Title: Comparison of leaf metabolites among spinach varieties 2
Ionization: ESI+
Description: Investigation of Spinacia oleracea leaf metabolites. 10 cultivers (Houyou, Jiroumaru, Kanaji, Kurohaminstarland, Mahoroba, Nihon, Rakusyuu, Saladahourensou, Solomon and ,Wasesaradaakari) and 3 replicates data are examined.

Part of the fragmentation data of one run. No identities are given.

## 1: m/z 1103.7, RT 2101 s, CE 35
mz | abundance
339.3 | 10
485.2 | 19
486.3 | 29
487.4 | 13
608.3 | 11
647.3 | 20
648.3 | 39
649.4 | 26
665.2 | 43
666.3 | 100
667.3 | 73
893.5 | 17
894.4 | 8
989.4 | 7
990.6 | 9
1045.5 | 19
1084.6 | 16
1085.6 | 55

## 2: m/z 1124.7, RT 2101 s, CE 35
mz | abundance
863.4 | 2
864.6 | 2
899.7 | 1
994.6 | 4
995.7 | 8
1037.8 | 2
1038.6 | 3
1062.8 | 2
1065.7 | 44
1066.6 | 100
1067.5 | 2
1095.6 | 2
1096.7 | 3
1105.8 | 14
1106.7 | 24

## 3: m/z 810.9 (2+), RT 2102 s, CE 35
mz | abundance
308.3 | 5
665.8 | 14
666.5 | 10
680.1 | 76
681.0 | 5
722.6 | 17
728.1 | 7
736.4 | 100
737.0 | 72
788.1 | 29
792.9 | 5
793.6 | 15
994.5 | 5
1065.5 | 13
1164.5 | 27
1165.6 | 13
1221.6 | 12
1222.5 | 7

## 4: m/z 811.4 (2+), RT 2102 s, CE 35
mz | abundance
665.8 | 3
666.4 | 7
667.0 | 3
680.2 | 35
681.1 | 9
723.1 | 8
728.1 | 4
736.9 | 100
738.0 | 5
788.3 | 12
789.0 | 6
793.9 | 7
802.1 | 5
995.5 | 3
1066.6 | 6
1164.6 | 7
1165.5 | 15
1222.5 | 4

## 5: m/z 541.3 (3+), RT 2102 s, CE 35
mz | abundance
454.0 | 1
475.0 | 1
482.2 | 1
484.0 | 1
491.5 | 13
498.1 | 4
509.9 | 9
525.8 | 7
529.6 | 1
583.0 | 3
626.4 | 1
680.3 | 7
736.8 | 100
737.4 | 7
1222.8 | 1

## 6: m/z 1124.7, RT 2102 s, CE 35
mz | abundance
863.5 | 2
864.6 | 2
899.6 | 2
949.6 | 1
994.6 | 4
995.6 | 7
1037.8 | 1
1038.7 | 3
1065.6 | 40
1066.6 | 100
1067.7 | 1
1095.8 | 2
1096.7 | 3
1105.8 | 9
1106.7 | 23

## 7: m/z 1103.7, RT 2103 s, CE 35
mz | abundance
339.2 | 12
485.5 | 15
486.4 | 18
487.3 | 28
504.2 | 9
608.4 | 14
609.5 | 9
647.5 | 14
648.3 | 28
649.4 | 26
665.2 | 33
666.3 | 96
667.4 | 100
892.5 | 9
893.5 | 21
1045.6 | 42
1075.3 | 9
1085.7 | 73

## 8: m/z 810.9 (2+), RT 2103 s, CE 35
mz | abundance
666.1 | 13
679.9 | 32
680.5 | 22
722.6 | 14
727.7 | 6
736.6 | 100
737.5 | 9
788.2 | 20
793.1 | 9
793.9 | 2
801.6 | 4
994.4 | 4
1065.5 | 8
1066.6 | 4
1164.6 | 16
1165.5 | 9
1221.6 | 6
1222.6 | 4

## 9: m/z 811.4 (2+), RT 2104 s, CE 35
mz | abundance
666.3 | 12
667.0 | 4
680.2 | 45
681.0 | 12
722.8 | 8
723.6 | 5
736.8 | 100
737.5 | 24
788.6 | 26
793.7 | 11
802.2 | 8
995.6 | 3
1066.5 | 6
1164.4 | 6
1165.5 | 16
1166.5 | 7
1221.6 | 4
1222.5 | 6

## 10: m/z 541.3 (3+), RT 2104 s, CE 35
mz | abundance
405.0 | 1
456.3 | 2
475.2 | 2
482.2 | 4
483.9 | 1
491.5 | 24
497.9 | 7
509.9 | 10
525.9 | 9
529.2 | 2
583.1 | 5
626.4 | 2
680.4 | 9
736.5 | 73
737.1 | 100
808.5 | 1
1221.5 | 2
1222.6 | 2

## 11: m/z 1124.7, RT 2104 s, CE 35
mz | abundance
863.4 | 3
864.6 | 1
898.8 | 2
994.6 | 4
995.6 | 7
1037.7 | 3
1038.6 | 4
1062.8 | 2
1065.7 | 65
1066.7 | 100
1067.5 | 2
1095.7 | 3
1096.7 | 2
1105.7 | 14
1106.7 | 24

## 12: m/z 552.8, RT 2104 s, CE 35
mz | abundance
211.3 | 33
324.2 | 41
420.7 | 46
426.0 | 73
438.7 | 37
450.9 | 46
457.4 | 62
472.2 | 39
481.2 | 53
495.8 | 78
498.5 | 43
504.9 | 63
522.3 | 31
526.4 | 47
533.7 | 73
537.3 | 32
538.5 | 100
541.7 | 63

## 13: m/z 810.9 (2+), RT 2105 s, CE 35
mz | abundance
666.1 | 16
680.0 | 73
680.9 | 4
722.7 | 14
727.9 | 6
736.3 | 100
737.0 | 71
780.5 | 4
787.9 | 14
788.5 | 15
793.6 | 10
801.7 | 5
994.4 | 4
1065.5 | 13
1164.6 | 25
1165.6 | 13
1221.6 | 10
1222.6 | 6

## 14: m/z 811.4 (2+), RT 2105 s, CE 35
mz | abundance
666.2 | 14
680.2 | 48
681.0 | 12
722.9 | 9
728.5 | 4
736.7 | 100
737.5 | 32
788.3 | 20
789.0 | 8
793.6 | 12
802.0 | 8
1065.5 | 7
1066.6 | 6
1164.5 | 11
1165.6 | 20
1166.6 | 6
1221.6 | 7
1222.6 | 7

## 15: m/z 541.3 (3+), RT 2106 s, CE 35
mz | abundance
482.3 | 1
491.5 | 11
498.1 | 4
509.9 | 10
526.0 | 5
583.3 | 1
626.3 | 1
680.3 | 4
736.9 | 100

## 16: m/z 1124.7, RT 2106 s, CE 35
mz | abundance
863.5 | 2
864.5 | 2
898.6 | 1
948.6 | 1
949.7 | 1
994.6 | 7
995.7 | 6
1037.7 | 3
1038.6 | 4
1061.7 | 1
1062.8 | 1
1065.6 | 82
1066.6 | 100
1067.6 | 2
1095.6 | 3
1096.6 | 4
1105.7 | 20
1106.7 | 25

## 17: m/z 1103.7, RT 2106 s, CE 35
mz | abundance
339.4 | 10
485.3 | 21
486.3 | 28
487.3 | 13
608.1 | 12
609.2 | 10
647.6 | 18
648.5 | 20
649.5 | 33
665.4 | 43
666.3 | 89
667.3 | 100
893.4 | 16
894.1 | 7
971.7 | 7
1045.0 | 12
1045.6 | 32
1085.7 | 65

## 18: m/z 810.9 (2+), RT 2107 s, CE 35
mz | abundance
666.1 | 25
680.1 | 75
680.9 | 12
722.7 | 22
727.8 | 6
736.3 | 100
737.1 | 100
787.9 | 19
788.7 | 15
793.4 | 14
801.9 | 7
994.5 | 9
1065.5 | 13
1066.5 | 5
1164.5 | 29
1165.6 | 17
1221.6 | 11
1222.6 | 10

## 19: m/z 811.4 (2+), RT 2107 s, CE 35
mz | abundance
666.2 | 12
667.0 | 6
680.2 | 47
681.1 | 16
722.7 | 13
736.7 | 100
737.5 | 22
788.2 | 17
789.1 | 7
793.3 | 8
793.9 | 7
801.7 | 6
1065.5 | 5
1066.5 | 4
1164.7 | 14
1165.6 | 12
1221.5 | 4
1222.6 | 6

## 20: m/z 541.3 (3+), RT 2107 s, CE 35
mz | abundance
405.0 | 1
482.0 | 1
491.5 | 11
497.7 | 3
498.4 | 1
509.9 | 9
525.8 | 4
583.3 | 1
626.3 | 2
627.4 | 1
680.4 | 6
736.9 | 100

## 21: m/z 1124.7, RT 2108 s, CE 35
mz | abundance
863.5 | 1
864.5 | 2
949.5 | 2
994.6 | 4
995.7 | 8
1037.7 | 2
1038.6 | 4
1062.7 | 3
1065.6 | 51
1066.6 | 100
1067.6 | 2
1095.9 | 1
1096.6 | 3
1105.6 | 10
1106.7 | 28

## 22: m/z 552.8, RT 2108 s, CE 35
mz | abundance
324.3 | 32
390.2 | 35
426.0 | 98
437.1 | 17
451.6 | 25
468.5 | 23
472.1 | 28
473.9 | 32
481.4 | 27
487.3 | 17
498.5 | 27
519.7 | 19
533.0 | 27
533.7 | 39
538.4 | 27
540.4 | 17
541.7 | 100
543.4 | 23

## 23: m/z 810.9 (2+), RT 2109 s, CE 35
mz | abundance
665.8 | 12
666.5 | 11
680.0 | 73
680.9 | 10
722.4 | 10
723.2 | 14
727.7 | 7
736.4 | 100
737.0 | 72
788.1 | 29
789.0 | 5
793.3 | 13
994.4 | 6
1065.4 | 10
1164.5 | 26
1165.6 | 12
1221.6 | 13
1222.6 | 8

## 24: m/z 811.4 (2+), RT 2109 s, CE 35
mz | abundance
666.3 | 14
667.0 | 4
680.2 | 49
681.0 | 9
722.7 | 11
723.5 | 4
736.7 | 100
737.5 | 25
788.1 | 21
789.0 | 5
793.7 | 8
801.8 | 6
1065.5 | 6
1066.5 | 5
1164.6 | 14
1165.5 | 13
1221.5 | 5
1222.5 | 6

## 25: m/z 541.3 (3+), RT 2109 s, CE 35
mz | abundance
475.2 | 1
491.6 | 14
498.2 | 4
509.4 | 2
510.0 | 10
525.8 | 7
533.7 | 1
583.0 | 1
680.2 | 5
736.8 | 100
737.5 | 13
1222.6 | 1

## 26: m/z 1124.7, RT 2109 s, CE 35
mz | abundance
863.5 | 2
864.6 | 2
881.6 | 1
898.6 | 2
899.6 | 2
949.6 | 1
994.6 | 7
995.6 | 7
1037.7 | 3
1038.6 | 5
1062.8 | 1
1065.7 | 83
1066.6 | 100
1067.7 | 2
1095.7 | 4
1096.8 | 4
1105.7 | 20
1106.7 | 28

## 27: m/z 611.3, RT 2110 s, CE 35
mz | abundance
195.1 | 12
196.1 | 6
236.1 | 6
365.2 | 6
366.3 | 11
368.3 | 6
369.4 | 8
397.3 | 44
398.3 | 95
399.3 | 15
436.2 | 6
437.2 | 14
448.3 | 42
449.3 | 100
450.3 | 15
578.4 | 29
579.3 | 7
593.4 | 5

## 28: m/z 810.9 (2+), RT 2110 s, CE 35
mz | abundance
666.1 | 15
679.8 | 30
680.4 | 28
722.8 | 13
727.8 | 4
736.6 | 100
737.5 | 11
787.9 | 15
788.6 | 6
793.3 | 10
994.5 | 4
1065.4 | 9
1066.5 | 4
1164.6 | 21
1165.6 | 10
1166.5 | 4
1221.6 | 7
1222.5 | 4

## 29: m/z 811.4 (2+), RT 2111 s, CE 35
mz | abundance
666.3 | 14
679.9 | 16
680.5 | 41
722.4 | 5
723.2 | 10
727.9 | 6
736.8 | 100
737.5 | 24
788.4 | 19
789.1 | 6
793.7 | 10
802.3 | 5
1065.6 | 7
1066.5 | 5
1164.6 | 13
1165.5 | 15
1166.7 | 4
1222.6 | 6

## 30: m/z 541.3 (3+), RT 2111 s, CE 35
mz | abundance
491.6 | 14
498.0 | 4
510.0 | 9
525.9 | 6
583.3 | 1
680.3 | 5
736.9 | 100
1222.6 | 1

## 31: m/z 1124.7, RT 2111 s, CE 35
mz | abundance
863.6 | 2
864.6 | 2
898.5 | 2
899.6 | 2
949.8 | 1
994.6 | 5
995.7 | 7
1037.6 | 2
1038.7 | 4
1061.8 | 1
1062.8 | 2
1065.7 | 55
1066.6 | 100
1067.7 | 2
1095.6 | 2
1096.6 | 4
1105.6 | 11
1106.7 | 24

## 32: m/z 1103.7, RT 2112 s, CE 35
mz | abundance
339.1 | 6
485.3 | 19
486.3 | 19
487.4 | 11
608.3 | 10
647.3 | 9
648.3 | 34
649.4 | 19
665.2 | 30
666.3 | 100
667.3 | 85
861.4 | 6
893.3 | 9
894.4 | 13
1044.4 | 8
1045.5 | 36
1084.7 | 12
1085.6 | 40

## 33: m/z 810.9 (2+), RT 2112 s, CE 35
mz | abundance
308.2 | 4
665.8 | 15
666.6 | 12
680.0 | 84
681.0 | 9
722.7 | 20
728.0 | 8
736.4 | 100
737.0 | 73
788.2 | 34
793.5 | 11
994.5 | 9
1065.5 | 11
1066.5 | 8
1164.6 | 28
1165.6 | 10
1221.6 | 10
1222.7 | 7

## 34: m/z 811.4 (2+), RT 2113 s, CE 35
mz | abundance
666.3 | 9
679.9 | 20
680.6 | 31
722.9 | 16
728.6 | 4
736.7 | 100
737.6 | 23
788.4 | 19
789.1 | 5
793.5 | 7
801.9 | 8
1065.5 | 5
1066.5 | 5
1164.6 | 10
1165.6 | 13
1166.6 | 6
1221.6 | 6
1222.6 | 5

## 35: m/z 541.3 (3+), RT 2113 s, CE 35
mz | abundance
405.0 | 1
456.2 | 1
475.1 | 1
482.1 | 2
491.6 | 13
498.0 | 4
509.9 | 9
525.7 | 6
583.4 | 1
626.3 | 2
680.3 | 6
728.5 | 1
736.8 | 100
737.5 | 6

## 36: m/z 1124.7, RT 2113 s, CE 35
mz | abundance
864.6 | 1
949.7 | 1
994.4 | 2
995.6 | 6
1037.9 | 2
1038.8 | 3
1062.7 | 2
1065.7 | 24
1066.6 | 100
1067.6 | 2
1096.7 | 4
1105.8 | 5
1106.7 | 22

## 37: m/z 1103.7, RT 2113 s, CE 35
mz | abundance
485.3 | 11
486.2 | 22
487.4 | 11
537.0 | 7
608.4 | 10
647.3 | 15
648.3 | 21
649.2 | 24
665.3 | 47
666.3 | 100
667.4 | 83
892.3 | 8
893.4 | 13
972.5 | 8
1044.5 | 12
1045.5 | 26
1084.6 | 9
1085.7 | 56

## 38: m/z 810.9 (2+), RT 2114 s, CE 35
mz | abundance
666.1 | 21
680.1 | 76
681.0 | 11
722.7 | 23
727.7 | 7
736.4 | 100
737.0 | 76
788.1 | 31
793.6 | 12
801.6 | 5
994.4 | 9
1065.5 | 15
1066.6 | 7
1164.6 | 28
1165.6 | 15
1221.5 | 13
1222.6 | 8
1223.6 | 4

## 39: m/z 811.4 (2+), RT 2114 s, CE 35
mz | abundance
666.2 | 12
680.1 | 39
681.0 | 10
722.8 | 13
728.1 | 5
736.7 | 100
737.5 | 18
787.9 | 6
788.6 | 18
793.4 | 6
794.1 | 5
1065.5 | 6
1066.5 | 5
1164.5 | 12
1165.6 | 12
1166.5 | 4
1221.6 | 4
1222.6 | 6

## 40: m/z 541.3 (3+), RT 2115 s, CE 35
mz | abundance
404.8 | 1
491.6 | 10
498.1 | 3
509.8 | 9
525.8 | 6
529.6 | 1
583.2 | 1
626.3 | 1
627.3 | 1
680.2 | 5
736.8 | 100
808.3 | 1

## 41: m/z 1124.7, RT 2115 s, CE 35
mz | abundance
863.5 | 1
864.5 | 2
949.7 | 1
994.7 | 3
995.6 | 7
1037.6 | 1
1038.7 | 4
1062.3 | 1
1065.7 | 38
1066.6 | 100
1067.6 | 2
1096.7 | 4
1105.8 | 9
1106.7 | 22

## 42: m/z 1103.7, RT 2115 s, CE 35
mz | abundance
485.4 | 14
486.4 | 21
487.3 | 17
608.4 | 9
609.3 | 12
647.6 | 16
648.4 | 28
649.3 | 21
665.5 | 55
666.3 | 100
667.3 | 71
893.5 | 14
894.3 | 7
972.5 | 13
990.4 | 7
1044.9 | 9
1045.6 | 34
1085.6 | 52

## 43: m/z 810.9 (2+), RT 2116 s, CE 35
mz | abundance
665.9 | 21
666.8 | 9
680.1 | 92
681.0 | 12
722.7 | 19
727.7 | 8
736.3 | 100
737.1 | 95
788.2 | 34
793.2 | 19
794.1 | 7
801.7 | 9
994.5 | 10
1065.6 | 16
1164.6 | 29
1165.6 | 20
1221.5 | 15
1222.7 | 11

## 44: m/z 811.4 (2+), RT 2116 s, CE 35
mz | abundance
666.3 | 12
680.2 | 52
681.0 | 15
722.5 | 6
723.3 | 12
727.9 | 5
736.7 | 100
737.5 | 30
788.7 | 23
793.6 | 9
801.7 | 5
802.4 | 4
1065.4 | 7
1066.4 | 9
1164.5 | 8
1165.5 | 20
1166.7 | 6
1222.6 | 8

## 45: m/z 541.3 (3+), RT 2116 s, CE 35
mz | abundance
482.0 | 2
491.5 | 13
497.8 | 3
498.4 | 2
509.9 | 10
525.9 | 4
583.0 | 2
626.3 | 1
627.4 | 1
680.1 | 6
736.9 | 100

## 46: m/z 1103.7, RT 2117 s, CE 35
mz | abundance
339.3 | 9
485.5 | 14
486.4 | 21
487.3 | 17
488.3 | 10
608.4 | 9
647.3 | 12
648.3 | 29
649.3 | 25
665.4 | 41
666.4 | 100
667.4 | 92
893.3 | 10
894.4 | 14
972.5 | 10
1045.3 | 32
1075.5 | 15
1085.5 | 78

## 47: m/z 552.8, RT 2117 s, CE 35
mz | abundance
324.2 | 92
325.2 | 48
439.0 | 66
451.5 | 45
456.9 | 79
460.5 | 82
481.2 | 56
495.7 | 76
504.6 | 72
508.6 | 65
528.3 | 55
529.4 | 58
533.7 | 100
538.2 | 86
540.9 | 79
542.0 | 64
543.0 | 48
547.4 | 61

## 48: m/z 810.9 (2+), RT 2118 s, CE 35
mz | abundance
666.1 | 15
680.1 | 45
681.0 | 4
722.2 | 4
723.0 | 7
727.7 | 5
736.6 | 100
737.4 | 15
787.9 | 9
788.6 | 9
793.2 | 8
994.5 | 4
1065.5 | 8
1066.5 | 3
1164.6 | 17
1165.5 | 10
1221.6 | 6
1222.6 | 5

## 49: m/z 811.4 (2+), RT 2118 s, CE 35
mz | abundance
666.2 | 13
680.2 | 48
681.0 | 13
722.4 | 5
723.1 | 11
727.7 | 5
736.7 | 100
737.5 | 18
788.5 | 19
793.4 | 6
794.1 | 5
801.8 | 9
1065.5 | 7
1066.4 | 5
1164.6 | 14
1165.5 | 15
1221.7 | 6
1222.6 | 7

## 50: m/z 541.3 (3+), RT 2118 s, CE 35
mz | abundance
491.6 | 12
498.2 | 3
509.9 | 6
526.0 | 4
583.0 | 2
680.2 | 4
736.9 | 100

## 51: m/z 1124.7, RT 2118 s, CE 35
mz | abundance
863.5 | 3
864.6 | 2
898.6 | 2
899.7 | 2
949.7 | 1
994.6 | 8
995.6 | 6
1037.7 | 3
1038.7 | 4
1061.8 | 1
1062.6 | 2
1065.6 | 91
1066.7 | 100
1067.6 | 2
1095.6 | 3
1096.7 | 5
1105.7 | 23
1106.7 | 23

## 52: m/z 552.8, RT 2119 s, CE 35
mz | abundance
324.3 | 59
325.3 | 52
390.4 | 50
425.9 | 100
439.1 | 92
445.7 | 36
457.0 | 91
460.6 | 48
472.0 | 80
473.9 | 90
481.5 | 73
490.6 | 87
504.6 | 74
529.4 | 39
533.6 | 70
538.4 | 84
542.0 | 77
543.4 | 34

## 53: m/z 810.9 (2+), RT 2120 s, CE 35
mz | abundance
666.1 | 13
680.1 | 44
681.0 | 6
722.7 | 14
727.7 | 4
736.6 | 100
737.5 | 11
787.9 | 8
788.7 | 9
792.9 | 5
793.6 | 7
801.7 | 4
1065.5 | 7
1066.3 | 5
1164.5 | 19
1165.5 | 9
1221.5 | 6
1222.5 | 5

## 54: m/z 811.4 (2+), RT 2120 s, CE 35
mz | abundance
666.2 | 11
680.1 | 44
681.0 | 14
722.8 | 10
728.2 | 5
736.7 | 100
737.5 | 26
788.2 | 19
789.1 | 6
793.7 | 7
802.1 | 8
1065.5 | 6
1066.5 | 5
1164.6 | 13
1165.6 | 13
1166.6 | 5
1221.6 | 5
1222.6 | 6

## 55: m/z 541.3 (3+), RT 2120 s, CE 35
mz | abundance
404.9 | 1
456.4 | 1
475.0 | 2
482.1 | 2
491.5 | 11
492.1 | 1
498.0 | 4
509.9 | 8
525.7 | 10
583.0 | 3
611.9 | 1
626.4 | 2
627.3 | 1
680.3 | 5
728.5 | 2
736.8 | 100
737.4 | 10
808.4 | 1

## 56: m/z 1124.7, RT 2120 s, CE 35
mz | abundance
863.5 | 2
864.5 | 2
898.6 | 2
899.6 | 2
949.6 | 1
994.6 | 5
995.6 | 6
1037.7 | 3
1038.7 | 4
1061.7 | 1
1065.7 | 81
1066.7 | 100
1067.7 | 2
1095.7 | 3
1096.7 | 4
1105.7 | 15
1106.7 | 24

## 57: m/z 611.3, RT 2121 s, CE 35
mz | abundance
195.1 | 16
196.2 | 7
236.1 | 7
365.3 | 7
366.3 | 10
368.4 | 6
369.3 | 9
397.3 | 42
398.3 | 100
399.4 | 20
436.3 | 7
437.2 | 13
448.4 | 45
449.3 | 100
450.3 | 23
578.3 | 32
579.3 | 10
593.3 | 6

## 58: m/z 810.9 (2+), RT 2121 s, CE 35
mz | abundance
665.8 | 15
666.5 | 15
680.1 | 74
680.9 | 13
722.7 | 17
727.6 | 9
736.4 | 100
737.1 | 91
788.2 | 26
793.4 | 18
801.4 | 4
994.5 | 6
995.5 | 4
1065.5 | 13
1164.6 | 32
1165.6 | 20
1221.5 | 9
1222.5 | 7

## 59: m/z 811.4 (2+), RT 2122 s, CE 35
mz | abundance
666.4 | 21
680.2 | 64
681.0 | 23
722.8 | 10
728.2 | 7
736.5 | 51
737.1 | 100
737.9 | 11
788.4 | 22
789.2 | 8
793.1 | 7
793.9 | 9
802.2 | 9
1065.5 | 10
1164.5 | 10
1165.5 | 19
1166.6 | 6
1222.7 | 7

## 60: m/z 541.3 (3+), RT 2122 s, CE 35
mz | abundance
482.1 | 2
491.5 | 10
498.0 | 5
509.8 | 8
526.0 | 6
583.0 | 2
626.5 | 1
680.3 | 5
736.9 | 100

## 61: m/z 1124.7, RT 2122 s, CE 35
mz | abundance
863.5 | 2
864.5 | 2
898.6 | 2
948.6 | 1
949.7 | 1
994.6 | 7
995.7 | 6
1037.6 | 3
1038.7 | 4
1061.7 | 1
1062.8 | 1
1065.6 | 86
1066.6 | 100
1067.6 | 2
1095.8 | 3
1096.6 | 3
1105.7 | 21
1106.7 | 21

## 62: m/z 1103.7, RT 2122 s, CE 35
mz | abundance
339.2 | 10
485.4 | 16
486.4 | 23
487.4 | 11
607.4 | 8
608.4 | 10
609.3 | 8
647.3 | 13
648.4 | 27
649.5 | 18
665.2 | 29
666.3 | 100
667.4 | 61
893.7 | 10
1044.5 | 9
1045.4 | 30
1085.0 | 20
1085.8 | 46

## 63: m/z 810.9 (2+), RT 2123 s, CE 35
mz | abundance
308.2 | 3
666.0 | 12
680.1 | 40
681.0 | 5
722.5 | 12
723.2 | 5
736.6 | 100
737.5 | 16
788.1 | 16
793.0 | 5
793.6 | 9
994.4 | 5
1065.4 | 8
1066.7 | 4
1164.5 | 17
1165.5 | 8
1221.6 | 9
1222.6 | 6

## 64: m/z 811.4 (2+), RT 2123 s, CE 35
mz | abundance
666.3 | 14
679.8 | 16
680.5 | 39
681.5 | 4
722.7 | 11
728.0 | 4
736.7 | 100
737.5 | 23
788.3 | 19
789.0 | 5
793.3 | 5
802.0 | 7
1065.5 | 7
1066.5 | 5
1164.5 | 14
1165.5 | 18
1221.7 | 4
1222.6 | 5

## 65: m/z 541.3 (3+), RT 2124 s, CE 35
mz | abundance
454.0 | 1
475.2 | 1
482.2 | 2
491.5 | 11
498.0 | 4
509.9 | 11
526.0 | 5
529.3 | 1
582.7 | 1
626.4 | 1
680.2 | 5
728.4 | 1
736.7 | 100
737.4 | 7

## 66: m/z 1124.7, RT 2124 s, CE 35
mz | abundance
863.5 | 3
864.6 | 2
898.6 | 2
899.7 | 2
949.6 | 1
994.7 | 9
995.6 | 8
1037.6 | 3
1038.7 | 4
1061.7 | 1
1062.9 | 1
1065.7 | 100
1066.6 | 95
1067.6 | 1
1095.6 | 4
1096.7 | 3
1105.7 | 23
1106.7 | 24

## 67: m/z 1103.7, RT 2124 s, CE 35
mz | abundance
339.1 | 9
485.4 | 15
486.4 | 28
487.3 | 15
608.4 | 11
647.3 | 12
648.3 | 26
649.4 | 33
665.4 | 45
666.3 | 100
667.3 | 75
893.3 | 21
972.5 | 10
990.6 | 9
1044.9 | 15
1045.5 | 21
1084.7 | 13
1085.7 | 42

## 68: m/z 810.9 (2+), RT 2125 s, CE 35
mz | abundance
308.3 | 3
666.1 | 13
680.1 | 45
681.0 | 4
722.7 | 11
727.4 | 3
736.6 | 100
737.5 | 11
788.1 | 20
793.7 | 7
801.6 | 4
994.4 | 3
1065.5 | 7
1066.5 | 5
1164.6 | 17
1165.6 | 9
1221.5 | 8
1222.6 | 4

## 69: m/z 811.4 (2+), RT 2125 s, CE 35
mz | abundance
666.2 | 11
679.8 | 17
680.5 | 41
723.2 | 12
728.2 | 5
736.7 | 100
737.5 | 29
788.3 | 19
789.0 | 5
793.2 | 6
793.9 | 7
802.2 | 5
1065.6 | 4
1066.6 | 6
1164.6 | 13
1165.6 | 14
1166.5 | 4
1222.7 | 6

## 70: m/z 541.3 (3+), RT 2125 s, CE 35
mz | abundance
482.1 | 1
491.6 | 9
498.2 | 3
509.9 | 8
525.9 | 8
583.3 | 3
626.3 | 1
680.4 | 5
736.9 | 100
1222.6 | 1

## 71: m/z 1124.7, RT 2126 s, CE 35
mz | abundance
863.6 | 2
864.6 | 2
898.6 | 2
899.6 | 1
949.8 | 1
994.6 | 7
995.6 | 6
1037.7 | 3
1038.7 | 4
1061.7 | 2
1062.9 | 2
1065.7 | 100
1066.7 | 94
1067.7 | 1
1095.6 | 3
1096.7 | 3
1105.7 | 23
1106.7 | 24

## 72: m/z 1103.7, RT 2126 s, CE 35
mz | abundance
485.3 | 15
486.3 | 18
487.3 | 14
488.4 | 7
608.4 | 12
647.2 | 9
648.3 | 31
649.3 | 19
665.3 | 37
666.3 | 100
667.4 | 63
893.3 | 12
894.4 | 7
990.6 | 11
1044.5 | 8
1045.5 | 25
1084.5 | 11
1085.7 | 36

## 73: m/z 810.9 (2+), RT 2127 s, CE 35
mz | abundance
666.2 | 14
680.1 | 50
681.0 | 5
722.5 | 9
723.2 | 7
728.0 | 3
736.6 | 100
737.4 | 12
788.2 | 19
793.1 | 6
793.9 | 4
801.7 | 5
1065.5 | 6
1066.6 | 4
1164.5 | 17
1165.6 | 10
1221.6 | 8
1222.6 | 6

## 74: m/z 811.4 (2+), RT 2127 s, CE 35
mz | abundance
666.2 | 16
680.2 | 60
680.9 | 12
722.7 | 15
728.1 | 5
736.3 | 51
737.1 | 100
788.5 | 28
793.3 | 9
793.9 | 5
801.8 | 7
1065.5 | 10
1066.5 | 7
1164.5 | 17
1165.5 | 14
1166.6 | 5
1221.5 | 6
1222.5 | 8
